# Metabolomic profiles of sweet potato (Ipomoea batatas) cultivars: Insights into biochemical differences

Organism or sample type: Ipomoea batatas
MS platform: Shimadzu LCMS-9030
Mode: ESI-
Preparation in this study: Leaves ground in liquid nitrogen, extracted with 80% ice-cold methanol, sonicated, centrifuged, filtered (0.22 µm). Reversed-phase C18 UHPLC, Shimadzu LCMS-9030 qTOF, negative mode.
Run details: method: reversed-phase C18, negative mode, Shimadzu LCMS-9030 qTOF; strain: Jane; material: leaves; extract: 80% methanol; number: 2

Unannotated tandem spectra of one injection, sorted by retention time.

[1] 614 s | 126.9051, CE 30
MZ	int
126.904	100.0

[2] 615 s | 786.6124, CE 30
MZ	int
382.331	100.0
786.603	91.8

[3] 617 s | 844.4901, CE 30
MZ	int
130.944	100.0
100.933	39.3

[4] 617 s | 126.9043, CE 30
MZ	int
126.905	100.0

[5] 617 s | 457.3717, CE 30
MZ	int
385.314	100.0
457.374	56.4
313.257	23.1

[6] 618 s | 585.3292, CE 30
MZ	int
159.084	100.0
143.054	10.8
311.247	2.3

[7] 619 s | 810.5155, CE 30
MZ	int
314.028	100.0

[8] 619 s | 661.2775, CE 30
MZ	int
152.996	100.0
433.239	83.9
255.235	52.1
171.008	42.0

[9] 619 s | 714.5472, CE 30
MZ	int
237.506	100.0

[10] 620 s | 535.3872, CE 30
MZ	int
489.379	100.0

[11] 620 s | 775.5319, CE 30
MZ	int
108.467	100.0
615.046	98.8

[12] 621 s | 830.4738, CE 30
MZ	int
116.928	100.0

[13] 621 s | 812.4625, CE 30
MZ	int
776.435	100.0
812.466	45.3

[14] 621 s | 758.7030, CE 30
MZ	int
712.538	100.0
532.474	41.1
550.484	15.7
119.035	7.2
179.055	6.4
712.703	6.4
161.045	4.6
101.024	4.5
271.226	2.9
143.035	2.6
113.024	2.2

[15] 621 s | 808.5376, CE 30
MZ	int
712.534	100.0

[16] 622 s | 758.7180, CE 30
MZ	int
712.538	100.0
532.475	40.7
550.485	18.0
179.056	8.0
119.034	7.5
113.024	3.5
712.697	3.5
101.023	3.4
161.045	3.1
296.259	2.8
271.226	2.6

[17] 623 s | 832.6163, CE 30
MZ	int
786.613	100.0

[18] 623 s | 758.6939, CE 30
MZ	int
712.539	100.0
532.474	38.1
550.486	16.9
179.056	5.2
119.034	5.2
113.024	4.9
712.673	3.2
161.044	3.1
101.024	2.9
143.033	2.8
296.258	2.5
225.221	2.4
149.045	2.2
271.226	2.2

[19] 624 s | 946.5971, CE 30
MZ	int
130.944	100.0

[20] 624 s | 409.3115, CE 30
MZ	int
409.312	100.0

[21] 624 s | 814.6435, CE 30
MZ	int
814.638	100.0
410.368	66.5

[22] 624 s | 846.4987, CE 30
MZ	int
130.944	100.0

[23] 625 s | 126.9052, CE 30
MZ	int
126.905	100.0

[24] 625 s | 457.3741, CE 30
MZ	int
385.314	100.0
457.371	29.3

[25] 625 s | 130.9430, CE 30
MZ	int
100.934	100.0

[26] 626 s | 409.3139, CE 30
MZ	int
409.312	100.0

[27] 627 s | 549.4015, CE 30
MZ	int
480.203	100.0

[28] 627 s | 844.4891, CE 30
MZ	int
130.944	100.0
100.933	45.0

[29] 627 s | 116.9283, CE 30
MZ	int
100.227	100.0

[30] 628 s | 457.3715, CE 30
MZ	int
385.315	100.0
457.370	35.4
313.256	16.2

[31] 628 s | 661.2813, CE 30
MZ	int
171.004	100.0
152.995	67.8
255.233	60.9
433.241	42.6

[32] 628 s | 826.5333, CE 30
MZ	int
112.985	100.0
712.540	44.3

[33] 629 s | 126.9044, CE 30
MZ	int
126.902	100.0

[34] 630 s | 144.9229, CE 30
MZ	int
100.933	100.0

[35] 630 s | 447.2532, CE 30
MZ	int
279.234	100.0

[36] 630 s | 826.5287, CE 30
MZ	int
712.533	100.0
112.985	95.1
113.055	22.6

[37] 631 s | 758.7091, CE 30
MZ	int
712.537	100.0
532.475	38.5
550.486	18.5
119.035	7.4
179.055	6.2
271.227	3.4
712.687	3.2
101.024	3.2
113.024	3.0
131.034	2.3

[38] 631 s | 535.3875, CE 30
MZ	int
294.616	100.0

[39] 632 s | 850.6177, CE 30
MZ	int
814.647	100.0
850.624	66.0

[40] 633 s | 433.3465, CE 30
MZ	int
433.346	100.0
265.155	37.9
316.857	10.1

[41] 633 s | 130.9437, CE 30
MZ	int
100.932	100.0

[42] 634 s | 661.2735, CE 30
MZ	int
255.234	100.0
171.007	82.1
152.995	73.1

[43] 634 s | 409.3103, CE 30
MZ	int
409.311	100.0

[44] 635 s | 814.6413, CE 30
MZ	int
410.361	100.0

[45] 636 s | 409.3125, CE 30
MZ	int
409.311	100.0

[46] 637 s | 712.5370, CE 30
MZ	int
532.474	100.0

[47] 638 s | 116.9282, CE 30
MZ	int
100.926	100.0

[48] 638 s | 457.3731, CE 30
MZ	int
385.316	100.0
457.372	45.6

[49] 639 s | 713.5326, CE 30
MZ	int
279.233	100.0
283.267	46.1

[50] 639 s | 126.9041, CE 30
MZ	int
126.904	100.0

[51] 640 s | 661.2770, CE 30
MZ	int
255.232	100.0
152.995	90.4
171.007	82.6
433.234	54.8
